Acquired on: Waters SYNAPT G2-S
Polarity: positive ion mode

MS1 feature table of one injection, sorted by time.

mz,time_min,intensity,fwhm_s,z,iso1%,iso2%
148.974,3.09,5.8e2,28,-,-,-
347.027,3.09,5.4e2,10,-,-,-
100.968,3.09,5.3e2,73,-,-,-
277.033,3.09,4.9e2,9,-,-,-
390.945,3.09,4.7e2,13,-,-,-
390.959,3.09,3.6e2,27,-,-,-
124.990,3.09,3.4e2,17,-,-,-
287.989,3.11,7.1e2,9,-,-,-
202.998,3.11,6.5e2,56,-,-,-
232.968,3.11,6.4e2,20,-,-,-
203.020,3.11,5.5e2,21,-,-,-
332.941,3.11,5.1e2,8,-,-,-
239.001,3.11,5.0e2,7,-,-,-
226.979,3.11,4.7e2,18,-,-,-
168.975,3.11,4.4e2,17,-,-,-
224.975,3.11,4.3e2,11,-,-,-
131.018,3.12,2.0e3,9,-,-,-
164.982,3.12,1.9e3,39,-,-,-
205.054,3.12,1.2e3,45,-,-,-
245.978,3.12,8.4e2,10,-,-,-
269.010,3.12,7.9e2,21,-,-,-
332.130,3.12,6.6e2,19,-,-,-
305.082,3.12,6.5e2,17,-,-,-
231.039,3.12,5.4e2,6,-,-,-
178.982,3.12,4.8e2,16,-,-,-
275.045,3.12,4.6e2,11,-,-,-
403.115,3.12,4.5e2,31,-,-,-
292.024,3.12,4.0e2,16,-,-,-
265.962,3.12,3.7e2,12,-,-,-
428.950,3.12,3.5e2,9,-,-,-
193.929,3.14,2.7e3,109,-,-,-
191.047,3.14,1.4e3,15,-,-,-
166.977,3.14,1.1e3,40,-,-,-
196.977,3.14,1.1e3,37,-,-,-
219.056,3.14,8.2e2,17,-,-,-
145.976,3.14,6.4e2,35,-,-,-
207.997,3.14,6.0e2,19,-,-,-
218.932,3.14,5.0e2,10,-,-,-
288.976,3.14,4.9e2,10,-,-,-
238.929,3.14,3.5e2,10,-,-,-
172.000,3.14,3.3e2,13,-,-,-
208.073,3.16,1.5e3,6,-,-,-
321.149,3.16,1.3e3,9,-,-,-
140.952,3.16,9.9e2,7,-,-,-
321.019,3.16,7.4e2,17,-,-,-
147.976,3.16,7.1e2,74,-,-,-
279.004,3.16,5.9e2,9,-,-,-
320.135,3.16,5.2e2,11,-,-,-
158.973,3.16,5.1e2,8,-,-,-
139.023,3.16,4.6e2,24,-,-,-
157.966,3.16,3.9e2,12,-,-,-
215.086,3.16,3.7e2,10,-,-,-
302.077,3.18,6.2e2,14,-,-,-
226.081,3.18,6.1e2,16,-,-,-
422.903,3.18,5.0e2,6,-,-,-
182.040,3.18,3.9e2,18,-,-,-
321.024,3.19,5.9e2,20,-,-,-
376.037,3.19,5.8e2,17,-,-,-
247.038,3.19,4.9e2,11,-,-,-
256.969,3.19,4.8e2,8,-,-,-
203.221,3.19,4.8e2,16,-,-,-
137.051,3.19,4.6e2,24,-,-,-
245.060,3.19,4.3e2,6,-,-,-
102.946,3.19,4.1e2,9,-,-,-
359.040,3.19,3.9e2,5,-,-,-
236.971,3.19,3.5e2,6,-,-,-
214.000,3.21,3.3e3,98,-,-,-
194.988,3.21,1.2e3,63,-,-,-
243.952,3.21,7.6e2,23,-,-,-
310.976,3.21,6.1e2,31,-,-,-
171.149,3.21,5.4e2,18,-,-,-
350.141,3.21,4.9e2,19,-,-,-
250.058,3.21,3.4e2,10,-,-,-
181.975,3.23,1.1e3,6,-,-,-
224.983,3.23,1.1e3,16,-,-,-
189.060,3.23,1.0e3,25,-,-,-
265.077,3.23,9.5e2,11,-,-,-
237.003,3.23,9.3e2,35,-,-,-
187.975,3.23,9.0e2,28,-,-,-
222.943,3.23,8.4e2,20,-,-,-
219.015,3.23,7.7e2,33,-,-,-
155.974,3.23,5.9e2,9,-,-,-
290.974,3.23,5.5e2,45,-,-,-
220.993,3.23,4.8e2,36,-,-,-
146.023,3.23,3.7e2,8,-,-,-
141.012,3.23,3.7e2,23,-,-,-
103.022,3.23,3.6e2,5,-,-,-
224.993,3.23,3.3e2,14,-,-,-
219.052,3.24,1.6e3,20,-,-,-
261.069,3.24,7.8e2,7,-,-,-
301.958,3.24,7.0e2,15,-,-,-
323.077,3.24,6.7e2,7,-,-,-
239.002,3.24,6.2e2,8,-,-,-
298.966,3.24,5.9e2,8,-,-,-
240.995,3.24,5.7e2,13,-,-,-
230.982,3.24,5.4e2,10,-,-,-
136.061,3.24,4.4e2,21,-,-,-
217.091,3.24,4.3e2,9,-,-,-
117.039,3.24,3.5e2,8,-,-,-
278.995,3.26,1.3e3,14,-,-,-
319.019,3.26,9.6e2,18,-,-,-
234.004,3.26,8.1e2,15,-,-,-
335.124,3.26,7.5e2,16,-,-,-
161.047,3.26,7.4e2,21,-,-,-
249.116,3.26,6.3e2,9,-,-,-
235.029,3.26,6.0e2,10,-,-,-
324.931,3.26,5.7e2,15,-,-,-
244.058,3.26,4.7e2,25,-,-,-
428.950,3.26,3.5e2,9,-,-,-
271.023,3.28,7.5e2,13,-,-,-
235.025,3.28,6.6e2,19,-,-,-
249.991,3.28,6.1e2,17,-,-,-
246.004,3.28,5.3e2,22,-,-,-
150.988,3.28,4.5e2,29,-,-,-
170.096,3.28,3.9e2,19,-,-,-
309.042,3.30,9.3e2,7,-,-,-
217.104,3.30,7.1e2,13,-,-,-
305.083,3.30,6.6e2,40,-,-,-
263.987,3.30,6.2e2,11,-,-,-
296.013,3.30,5.0e2,7,-,-,-
156.959,3.30,4.8e2,17,-,-,-
203.075,3.31,1.1e3,20,-,-,-
348.068,3.31,5.4e2,48,-,-,-
209.007,3.31,5.3e2,7,-,-,-
239.976,3.31,3.7e2,15,-,-,-
144.957,3.31,3.7e2,12,-,-,-
268.068,3.33,7.4e2,12,-,-,-
308.962,3.33,5.4e2,19,-,-,-
130.009,3.33,4.5e2,16,-,-,-
115.069,3.33,3.4e2,12,-,-,-
181.977,3.35,1.0e3,23,-,-,-
271.077,3.35,1.0e3,30,-,-,-
167.973,3.35,8.7e2,63,-,-,-
127.006,3.35,8.0e2,23,-,-,-
156.049,3.35,7.3e2,25,-,-,-
235.039,3.35,7.0e2,10,-,-,-
232.971,3.35,6.9e2,12,-,-,-
163.976,3.35,6.8e2,78,-,-,-
288.988,3.35,5.3e2,13,-,-,-
212.033,3.35,4.8e2,17,-,-,-
196.990,3.35,4.8e2,18,-,-,-
422.908,3.35,4.4e2,11,-,-,-
255.037,3.35,4.1e2,22,-,-,-
255.045,3.36,1.0e3,17,-,-,-
377.027,3.36,1.0e3,12,-,-,-
141.039,3.36,6.9e2,46,-,-,-
250.959,3.36,6.6e2,15,-,-,-
245.951,3.36,6.3e2,17,-,-,-
390.950,3.36,5.3e2,22,-,-,-
331.096,3.36,5.1e2,8,-,-,-
218.929,3.36,4.4e2,19,-,-,-
229.052,3.36,4.1e2,7,-,-,-
233.031,3.36,3.9e2,17,-,-,-
264.117,3.38,5.6e2,33,-,-,-
235.048,3.38,5.0e2,10,-,-,-
320.131,3.38,4.4e2,9,-,-,-
284.939,3.38,4.4e2,8,-,-,-
205.063,3.38,4.4e2,7,-,-,-
247.072,3.38,4.2e2,8,-,-,-
325.014,3.38,3.9e2,21,-,-,-
164.979,3.41,1.4e3,7,-,-,-
148.989,3.41,1.2e3,98,-,-,-
118.920,3.41,8.4e2,18,-,-,-
261.021,3.41,5.9e2,27,-,-,-
295.009,3.41,5.7e2,24,-,-,-
247.113,3.41,5.5e2,22,-,-,-
291.019,3.41,5.3e2,10,-,-,-
209.004,3.41,4.7e2,8,-,-,-
329.010,3.41,3.9e2,17,-,-,-
246.949,3.43,1.1e3,50,-,-,-
116.963,3.43,9.9e2,81,-,-,-
201.032,3.43,6.6e2,48,-,-,-
236.016,3.43,6.5e2,11,-,-,-
292.021,3.43,6.2e2,58,-,-,-
229.056,3.43,5.6e2,7,-,-,-
438.029,3.43,5.3e2,10,-,-,-
162.966,3.43,5.2e2,19,-,-,-
269.022,3.43,4.4e2,13,-,-,-
174.970,3.43,4.4e2,8,-,-,-
312.942,3.43,4.0e2,7,-,-,-
160.051,3.43,3.7e2,7,-,-,-
157.033,3.43,3.3e2,5,-,-,-
289.046,3.44,9.5e2,27,-,-,-
226.979,3.44,3.4e2,9,-,-,-
190.999,3.46,1.0e3,29,-,-,-
115.039,3.46,9.4e2,6,-,-,-
191.038,3.46,9.1e2,18,-,-,-
269.009,3.46,6.8e2,40,-,-,-
188.046,3.46,6.8e2,28,-,-,-
204.978,3.46,5.9e2,52,-,-,-
245.061,3.46,5.8e2,6,-,-,-
260.952,3.46,4.6e2,16,-,-,-
185.996,3.46,3.7e2,19,-,-,-
181.973,3.48,6.4e2,11,-,-,-
187.027,3.48,5.8e2,29,-,-,-
201.992,3.48,5.8e2,37,-,-,-
164.939,3.48,4.9e2,34,-,-,-
139.040,3.48,4.6e2,14,-,-,-
226.939,3.48,4.2e2,11,-,-,-
203.019,3.48,4.2e2,10,-,-,-
